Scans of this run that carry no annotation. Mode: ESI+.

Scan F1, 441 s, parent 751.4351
751.441 100
163.113 5
749.431 5
219.166 5
198.972 5
455.963 4
197.128 4
616.881 4
243.899 4
473.256 3

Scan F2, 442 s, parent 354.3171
331.304 100
354.312 35
230.148 27
319.297 24
173.135 21
265.256 20
337.196 20
292.273 19
313.291 19
222.049 17

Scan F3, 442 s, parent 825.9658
825.974 100
581.930 31
216.978 24
823.535 22
483.344 19
693.953 19
583.905 18
437.186 18
357.900 17
582.930 17

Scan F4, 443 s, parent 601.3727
323.185 100
489.243 47
527.301 42
415.173 32
433.170 31
324.188 30
267.129 25
269.135 18
159.084 16
416.177 14

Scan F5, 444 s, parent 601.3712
323.185 100
267.123 98
489.255 33
527.309 31
433.186 26
471.243 25
163.110 19
490.242 18
415.181 18
545.332 18

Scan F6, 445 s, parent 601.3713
323.186 100
267.122 76
433.181 43
527.300 38
163.110 34
545.305 25
489.250 24
471.247 22
490.256 16
415.178 15

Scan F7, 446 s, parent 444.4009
444.400 100
311.293 32
184.093 19
312.301 18
267.213 9
223.084 7
148.024 7
339.304 6

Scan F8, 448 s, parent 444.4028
444.403 100
311.294 61
312.297 17
399.222 9
111.118 8
379.274 7
219.063 6
283.004 6
401.256 6
339.172 5

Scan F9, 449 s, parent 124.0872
124.087 100
96.069 13

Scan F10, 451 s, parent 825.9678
825.966 100
823.576 21
581.946 18
453.257 17
321.846 15
497.208 13
198.971 13
579.979 13
269.937 12
176.994 12

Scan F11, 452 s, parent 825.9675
825.969 100
823.583 26
299.936 19
695.917 19
352.899 17
245.891 15
305.027 14
690.947 14
448.916 13
489.541 13

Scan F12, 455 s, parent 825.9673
825.965 100
579.909 18
695.947 17
250.909 12
287.994 12
708.509 12
437.185 12
241.855 11
201.021 10
470.917 10

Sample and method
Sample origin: Staphylococcus aureus
Instrument: maXis
Run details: clinical group: atopic dermatitis; material: bacterial isolate extract; extract: ethyl acetate/methanol 50/50, SPE Oasis HLB
Project: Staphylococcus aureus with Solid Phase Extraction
